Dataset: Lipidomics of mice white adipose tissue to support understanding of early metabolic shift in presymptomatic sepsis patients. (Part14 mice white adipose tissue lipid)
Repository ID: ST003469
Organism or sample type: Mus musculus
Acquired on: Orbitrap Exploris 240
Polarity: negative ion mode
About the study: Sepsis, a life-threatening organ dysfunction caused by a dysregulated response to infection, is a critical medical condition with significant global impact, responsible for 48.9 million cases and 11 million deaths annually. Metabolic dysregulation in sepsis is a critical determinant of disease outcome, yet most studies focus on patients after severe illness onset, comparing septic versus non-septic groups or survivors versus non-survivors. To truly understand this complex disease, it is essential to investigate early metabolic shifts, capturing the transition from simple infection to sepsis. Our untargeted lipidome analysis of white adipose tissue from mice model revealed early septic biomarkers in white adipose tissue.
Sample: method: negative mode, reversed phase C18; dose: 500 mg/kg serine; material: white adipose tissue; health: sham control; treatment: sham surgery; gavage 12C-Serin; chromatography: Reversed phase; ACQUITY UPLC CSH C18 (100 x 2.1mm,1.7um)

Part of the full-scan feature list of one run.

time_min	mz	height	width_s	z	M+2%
4.19	711.161	6.5e5	5	1	-
4.19	772.135	5.1e5	5	1	61
4.19	800.035	3.4e5	4	1	34
4.19	783.160	3.4e5	4	1	-
4.20	752.047	1.8e6	5	1	13
4.20	740.021	1.7e6	5	1	49
4.20	1290.263	7.8e5	4	1	-
4.20	756.080	5.1e5	5	1	-
4.21	738.021	1.5e6	6	1	-
4.21	754.080	7.5e5	6	-	-
4.22	744.048	1.7e6	7	1	83
4.22	713.147	7.5e5	3	1	42
4.22	798.034	2.7e5	6	1	-
4.22	975.973	2.7e5	4	1	55
4.23	734.019	1.4e6	6	1	100
4.23	727.121	6.8e5	18	1	-
4.23	794.038	2.8e5	3	1	87
4.24	205.840	3.0e5	11	-	-
4.25	793.985	2.7e5	9	-	-
4.26	804.015	3.9e5	9	1	67
4.26	795.983	2.7e5	10	-	-
4.27	669.120	8.3e5	10	1	48
4.27	579.070	6.3e5	5	1	38
4.27	894.063	4.3e5	4	1	92
4.27	886.032	3.4e5	4	1	-
4.27	873.163	3.1e5	5	1	-
4.27	299.043	3.0e5	5	-	-
4.28	828.095	1.8e6	5	1	52
4.28	719.149	7.1e5	5	1	74
4.28	371.066	6.5e5	5	-	-
4.28	846.010	5.4e5	3	1	62
4.28	596.102	4.3e5	7	-	-
4.28	597.101	3.3e5	5	1	-
4.28	746.167	3.0e5	3	1	-
4.28	884.034	2.9e5	5	1	-
4.32	859.113	5.3e5	5	1	56
4.32	871.979	3.9e5	3	1	-
4.33	834.006	2.2e6	4	1	91
4.33	815.081	1.2e6	4	1	64
4.33	844.035	1.1e6	4	1	55
4.33	219.845	4.7e5	13	-	-
4.33	783.092	4.4e5	5	1	83
4.33	781.094	4.3e5	3	-	-
4.33	782.095	3.5e5	4	-	-
4.33	869.981	3.0e5	3	-	-
4.33	221.842	2.8e5	10	-	-
4.34	655.067	7.8e5	5	1	38
4.34	715.126	5.9e5	6	1	-
4.36	938.092	7.5e5	8	1	-
4.37	886.013	1.5e6	13	-	-
4.37	889.013	1.1e6	13	-	-
4.37	580.070	4.2e5	3	-	-
4.37	912.013	3.9e5	9	-	-
4.37	974.024	3.5e5	8	-	-
4.37	921.000	2.8e5	5	-	-
4.37	732.175	2.8e5	14	-	-
4.38	924.037	2.9e6	7	1	94
4.38	849.111	1.8e6	5	1	62
4.38	731.066	1.8e6	6	1	65
4.38	975.966	4.1e5	4	1	48
4.39	934.066	1.2e6	6	1	52
4.39	507.121	9.9e5	6	1	21
4.39	781.115	6.8e5	7	-	-
4.39	931.060	4.6e5	7	1	-
4.39	948.119	3.8e5	7	1	-
4.39	870.012	3.6e5	4	-	-
4.39	973.970	3.3e5	3	-	-
4.40	905.978	2.4e6	8	1	70
4.40	461.116	1.9e6	7	1	24
4.40	940.089	7.2e5	6	1	-
4.40	780.117	5.3e5	7	-	-
4.40	431.032	5.0e5	5	1	30
4.40	879.119	4.2e5	4	-	-
4.41	903.980	1.5e6	8	1	-
4.41	787.148	6.1e5	7	1	-
4.41	871.007	5.3e5	8	1	45
4.41	881.036	3.2e5	8	1	-
4.41	965.991	3.1e5	7	-	-
4.43	1487.286	8.6e5	4	1	-
4.43	830.094	6.4e5	12	-	-
4.43	203.074	5.5e5	5	-	-
4.43	869.008	4.6e5	8	-	-
4.43	976.023	4.1e5	7	-	-
4.43	440.889	4.0e5	13	-	-
4.43	816.142	3.9e5	5	-	-
4.43	1397.231	3.6e5	3	1	-
4.43	849.045	2.8e5	10	-	-
4.43	783.112	2.7e5	6	-	-
4.44	653.087	1.7e6	5	1	44
4.44	203.087	1.2e6	8	-	-
4.44	887.015	9.8e5	13	-	-
4.44	890.010	9.7e5	12	1	25
4.44	879.193	7.1e5	4	1	52
4.44	930.058	7.0e5	8	-	-
4.44	779.115	6.6e5	8	-	-
4.44	745.049	6.1e5	6	-	-
4.44	822.119	5.5e5	5	1	-
4.44	821.120	4.8e5	5	-	-
4.44	1399.231	4.8e5	3	1	-
4.44	815.141	3.8e5	5	-	-
